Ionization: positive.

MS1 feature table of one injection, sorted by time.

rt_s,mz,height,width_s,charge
114,103.042,6.1e0,6,-
115,113.966,3.5e1,18,-
115,241.153,3.1e1,5,-
115,159.033,1.7e1,7,-
115,219.044,1.5e1,7,-
115,115.040,6.1e0,3,-
115,118.080,2.0e0,4,-
116,170.048,3.7e1,4,-
116,169.012,2.7e1,5,-
116,100.504,3.0e0,6,-
116,139.969,3.0e0,5,-
116,114.972,1.2e1,5,-
117,262.049,1.0e1,3,-
117,515.127,4.1e0,6,-
117,349.074,2.6e1,4,-
117,290.912,2.0e0,6,-
118,186.955,1.9e1,5,-
118,121.063,1.3e1,3,-
119,156.962,5.1e0,4,-
119,127.032,3.0e0,4,-
119,171.141,2.0e0,5,-
120,130.968,3.4e1,9,-
120,115.969,6.1e0,4,-
121,165.050,6.1e0,2,-
121,194.125,4.1e0,4,-
121,128.952,3.6e1,7,-
121,128.032,3.0e0,5,-
122,258.149,2.4e1,3,-
122,307.088,2.0e1,3,-
122,288.199,1.2e1,4,-
122,276.002,4.1e0,2,-
123,169.018,4.1e0,3,-
124,230.157,3.0e0,4,-
125,241.157,2.0e1,6,-
125,141.010,3.0e0,4,-
125,259.054,4.1e0,3,-
126,221.105,6.1e0,3,-
126,104.109,5.6e0,3,-
126,130.054,5.1e0,3,-
126,129.951,4.1e0,4,-
127,202.951,7.1e0,4,-
127,189.969,4.1e0,4,-
127,288.206,8.1e0,4,-
128,126.962,4.1e0,5,-
128,100.016,2.0e0,5,-
128,113.963,3.3e1,5,-
128,111.987,5.1e0,5,-
129,102.010,5.1e0,4,-
130,325.984,5.1e0,4,-
130,137.069,3.0e0,3,-
131,613.143,2.0e0,5,-
131,100.511,5.9e0,7,-
132,130.967,3.6e1,5,-
132,568.134,8.1e0,4,-
132,186.957,2.6e1,4,-
132,158.003,1.1e1,6,-
132,140.993,2.0e0,2,-
133,194.109,5.1e0,4,-
134,150.050,1.5e1,3,-
134,307.078,9.1e0,3,-
134,102.017,6.1e0,2,-
134,171.988,5.1e0,3,-
134,114.969,1.5e1,18,-
134,112.962,4.5e0,6,-
134,129.956,4.1e0,4,-
135,117.958,3.1e0,5,-
135,156.967,6.9e0,4,-
135,179.081,6.3e0,5,-
135,137.064,4.1e0,3,-
136,112.956,6.1e0,3,-
136,253.128,4.1e0,2,-
136,145.059,3.0e0,3,-
136,160.079,3.1e1,2,-
136,306.038,1.0e1,3,-
136,112.019,5.1e0,4,-
137,281.059,4.1e0,6,-
137,356.021,8.8e0,4,-
137,268.109,6.1e0,4,-
137,241.901,4.1e0,5,-
137,613.162,3.0e0,5,-
138,100.507,9.1e0,4,-
138,140.046,8.1e0,2,-
138,109.032,7.1e0,4,-
139,185.986,5.1e0,4,-
140,189.123,2.3e1,3,-
140,111.019,1.5e1,17,-
140,132.103,7.1e0,3,-
141,186.958,3.3e1,11,-
141,102.015,1.0e1,3,-
141,186.954,1.9e1,7,-
142,157.999,1.3e1,5,-
142,111.023,1.6e1,12,-
143,166.085,5.1e0,4,-
143,307.074,9.8e0,6,-
144,202.954,6.8e0,4,-
145,159.968,1.0e1,9,-
145,117.962,4.1e0,5,-
146,130.973,3.7e1,4,-
146,337.075,5.9e0,5,-
146,193.927,5.1e0,7,-
146,314.180,5.6e0,4,-
146,102.090,5.2e0,8,-
147,187.055,1.1e1,4,-
148,111.979,9.1e0,5,-
148,145.931,9.1e0,11,-
149,111.020,1.8e1,4,-
149,107.072,3.0e0,4,-
150,102.015,8.1e0,3,-
150,139.013,6.1e0,5,-
150,169.987,5.1e0,5,-
151,128.957,2.4e1,2,-
151,220.968,4.1e0,3,-
152,202.951,8.1e0,5,-
153,114.977,7.7e0,3,-
153,103.054,2.8e1,2,-
154,434.157,1.5e1,7,-
154,143.958,9.1e0,8,-
154,154.964,7.1e0,5,-
154,112.953,6.1e0,3,-
155,110.023,4.1e0,7,-
156,137.064,2.2e1,5,-
156,102.018,7.1e0,3,-
156,139.042,4.1e0,4,-
156,126.949,4.1e0,3,-
157,124.962,3.0e0,4,-
158,154.995,1.1e1,4,-
158,384.116,2.5e1,3,-
158,145.934,1.1e1,6,-
159,169.049,1.3e1,3,-
159,195.127,1.8e1,6,-
159,132.105,5.1e0,4,-
160,156.972,7.1e0,8,-
161,140.970,2.1e0,4,-
163,115.969,8.2e0,12,-
163,149.950,6.1e0,4,-
163,112.018,1.0e1,8,-
163,153.119,2.0e0,3,-
164,131.981,4.1e0,7,-
165,116.071,6.1e0,2,-
166,159.031,2.2e1,3,-
166,112.015,1.3e1,7,-
166,130.007,5.1e0,3,-
166,116.984,2.0e0,3,-
167,145.927,9.1e0,5,-
167,111.020,2.3e1,26,-
167,102.015,7.1e0,4,-
168,143.960,9.2e0,5,-
168,120.083,8.1e0,4,-
169,115.962,1.0e1,5,-
169,102.091,9.1e0,3,-
170,130.056,3.0e0,2,-
170,186.956,2.7e1,5,-
170,112.968,1.0e1,6,-
170,126.962,4.1e0,5,-
171,184.985,7.1e0,6,-
171,233.155,3.7e1,4,-
171,132.103,1.2e1,2,-
172,158.004,1.5e1,19,-
172,114.975,6.5e0,5,-
172,816.447,6.1e0,3,-
172,110.026,4.3e0,4,-
174,131.929,3.0e0,5,-
174,110.019,1.0e1,3,-
174,116.065,4.1e0,3,-
174,130.008,3.0e0,4,-
175,307.088,3.0e0,6,-
175,470.166,5.1e0,5,-
176,319.140,2.9e1,5,-
176,243.137,2.7e1,2,-
177,229.151,1.1e1,5,-
177,171.987,5.9e0,6,-
177,102.013,5.1e0,8,-
177,167.078,2.0e0,5,-
179,111.980,1.4e1,6,-
179,116.070,6.1e0,3,-
179,131.971,5.1e0,6,-
179,101.010,4.1e0,3,-
180,326.210,8.1e0,4,-
181,115.969,1.2e1,11,-
181,116.075,5.1e0,3,-
182,110.018,1.0e1,4,-
184,100.512,5.1e0,3,-
184,200.996,4.4e0,4,-
184,179.065,3.0e0,4,-
185,195.930,3.0e0,4,-
185,155.002,1.4e1,5,-
185,116.978,3.0e0,6,-
186,130.054,3.0e0,4,-
186,235.149,3.6e1,4,-
186,406.065,9.1e0,3,-
187,157.998,1.8e1,3,-
187,112.020,9.1e0,6,-
188,157.085,1.2e1,7,-
188,102.094,9.1e0,6,-
188,114.980,5.1e0,3,-
188,130.015,7.1e0,3,-
188,348.184,4.1e0,4,-
189,186.961,3.1e1,18,-
189,102.014,8.1e0,6,-
190,258.884,5.1e0,3,-
190,257.981,3.0e0,3,-
191,432.242,2.0e0,4,-
191,145.929,1.5e1,4,-
192,158.006,1.5e1,6,-
192,112.956,1.3e1,4,-
192,171.994,1.0e1,3,-
192,454.252,2.0e0,4,-
192,146.063,1.3e1,4,-
192,110.017,1.1e1,11,-
193,541.306,2.0e0,5,-
193,406.142,1.8e1,3,-
194,186.957,2.9e1,5,-
194,743.200,5.1e0,6,-
195,166.089,7.1e0,4,-
195,112.517,4.1e0,8,-
195,143.956,1.1e1,5,-
195,392.213,4.1e0,7,-
196,727.204,1.0e1,4,-
197,504.258,7.1e0,2,-
197,425.194,2.0e0,5,-
198,513.069,1.5e1,3,-
199,495.181,6.1e0,4,-
199,259.108,6.1e0,5,-
199,201.001,5.1e0,5,-
200,195.917,4.1e0,6,-
201,169.975,1.2e1,6,-
201,492.169,2.0e0,3,-
201,125.965,2.0e0,4,-
202,143.967,4.1e0,5,-
202,111.020,3.0e1,27,-
202,241.892,1.2e1,3,-
202,131.930,4.1e0,2,-
203,102.021,9.1e0,4,-
203,100.957,2.0e0,3,-
203,124.953,2.0e0,4,-
204,110.021,8.1e0,4,-
204,130.010,6.1e0,4,-
204,171.152,3.0e0,4,-
205,552.264,5.1e0,4,-
205,147.048,8.1e0,5,-
205,145.962,4.8e0,4,-
205,102.135,2.0e0,4,-
206,102.096,9.1e0,3,-
206,113.013,4.1e0,4,-
206,145.932,1.1e1,4,-
207,111.985,1.3e1,7,-
207,112.960,7.8e0,13,-
208,102.029,5.1e0,3,-
208,391.282,5.2e0,4,-
209,282.925,2.0e0,6,-
209,114.975,8.8e0,7,-
209,110.015,8.1e0,6,-
209,130.006,7.1e0,5,-
210,186.956,2.9e1,6,-
210,473.282,1.2e1,3,-
210,126.956,6.3e0,3,-
212,155.004,1.2e1,3,-
212,116.074,4.1e0,3,-
213,127.076,1.4e1,3,-
214,744.212,5.1e0,4,-
214,110.023,1.2e1,6,-
214,143.961,6.1e0,11,-
214,497.017,5.1e0,3,-
214,162.023,5.1e0,2,-
215,102.091,9.3e0,8,-
215,147.050,7.1e0,4,-
215,695.074,1.2e1,2,-
215,124.948,2.0e0,4,-
216,603.141,2.4e1,3,-
216,436.183,3.0e1,8,-
216,608.608,2.2e1,4,-
216,111.988,1.2e1,5,-
216,619.113,8.3e0,4,-
216,715.053,4.1e0,3,-
216,129.961,3.0e0,8,-
216,110.521,2.0e0,6,-
217,678.064,7.1e0,3,-
218,171.998,1.4e1,3,-
218,182.984,9.1e0,3,-
218,263.150,7.1e0,4,-
219,130.017,8.1e0,5,-
219,178.052,7.1e0,3,-
219,100.507,1.6e1,4,-
219,495.298,7.1e0,3,-
220,111.022,2.8e1,8,-
220,111.978,1.0e1,4,-
220,112.015,1.2e1,7,-
221,112.961,1.0e1,5,-
221,302.201,4.1e0,5,-
221,102.091,8.1e0,4,-
222,406.175,1.9e1,3,-
222,147.044,1.6e1,3,-
222,457.114,7.1e0,6,-
222,169.977,8.1e0,9,-
222,117.933,6.2e0,6,-
223,773.214,8.1e0,3,-
223,743.221,2.0e1,5,-
223,158.007,1.6e1,21,-
223,156.964,1.1e1,6,-
223,111.983,1.0e1,6,-
224,111.022,2.7e1,5,-
224,748.308,2.0e0,6,-
225,420.257,1.7e1,3,-
225,112.956,9.1e0,4,-
225,169.981,8.8e0,5,-
225,785.192,3.0e0,2,-
225,142.970,3.0e0,4,-
226,186.956,2.7e1,4,-
226,143.043,5.5e0,5,-
226,102.008,3.0e0,6,-
227,604.135,1.7e1,5,-
227,339.547,1.4e1,4,-
228,681.074,3.3e1,5,-
228,338.548,3.1e1,6,2
228,1794.362,2.5e1,3,-
228,634.561,2.1e1,5,-
228,586.758,1.2e1,3,-
228,1199.245,1.0e1,3,-
228,338.554,3.6e1,7,2
229,407.178,1.3e1,5,-
229,605.124,1.0e1,5,-
231,110.017,1.7e1,5,-
231,409.188,2.2e1,4,-
232,186.959,2.6e1,4,-
232,600.618,1.2e1,3,-
233,128.951,2.8e1,3,-
233,618.069,2.2e1,4,-
233,169.975,7.1e0,4,-
233,130.020,4.1e0,4,-
233,149.027,3.0e0,4,-
233,310.044,1.1e1,4,-
233,564.750,7.1e0,3,-
234,115.964,1.2e1,4,-
235,450.119,2.2e1,3,-
235,612.604,1.9e1,5,-
235,442.123,1.5e1,4,-
235,110.017,8.1e0,4,-
235,100.512,7.1e0,6,-
236,111.982,1.6e1,2,-
236,129.946,4.1e0,4,-
236,633.149,3.1e1,4,-
237,154.999,1.5e1,6,-
237,179.075,1.4e1,4,-
238,758.217,1.1e1,4,-
238,112.022,1.0e1,6,-
238,422.162,3.3e1,4,-
238,147.043,5.3e0,3,-
239,291.175,2.0e1,3,-
239,171.993,9.1e0,8,-
239,100.508,8.1e0,4,-
239,131.975,4.1e0,5,-
239,145.965,3.0e0,4,-
239,186.961,3.6e1,8,-
239,582.147,3.1e1,4,-
239,156.964,9.1e0,4,-
240,158.007,1.2e1,4,-
241,145.937,9.1e0,3,-
241,644.281,8.1e0,3,-
241,102.035,4.1e0,4,-
243,593.112,3.2e1,4,-
243,580.164,5.1e0,5,-
244,564.148,2.0e1,3,-
244,451.122,6.1e0,3,-
245,143.956,5.1e0,5,-
245,727.206,3.4e1,4,-
246,361.054,9.1e0,3,-
246,102.015,7.1e0,9,-
246,145.923,5.1e0,6,-
246,169.975,1.2e1,7,-
246,102.090,6.8e0,4,-
246,130.015,6.1e0,5,-
247,595.159,1.4e1,4,-
247,100.510,8.1e0,3,-
247,448.096,3.6e1,4,-
247,447.096,1.3e1,4,-
248,114.971,1.1e1,7,-
248,112.959,7.8e0,6,-
249,773.209,2.3e1,3,-
249,110.024,1.0e1,4,-
249,1151.305,9.1e0,4,-
250,664.084,3.4e1,3,-
250,667.101,1.4e1,3,-
251,593.139,1.6e1,6,-
252,149.959,5.1e0,4,-
252,593.151,1.3e1,4,-
254,115.966,1.4e1,6,-
254,156.963,8.1e0,3,-
254,102.087,6.1e0,3,-
255,158.001,1.4e1,5,-
255,581.169,9.9e0,7,-
255,130.010,8.3e0,3,-
256,128.951,3.4e1,6,-
256,449.112,2.4e1,4,-
257,111.978,8.1e0,2,-
257,918.407,5.1e0,7,-
257,782.028,2.0e0,5,-
257,596.506,2.2e1,5,-
257,518.215,1.5e1,5,-
257,613.200,6.1e0,5,-
257,100.008,3.0e0,4,-
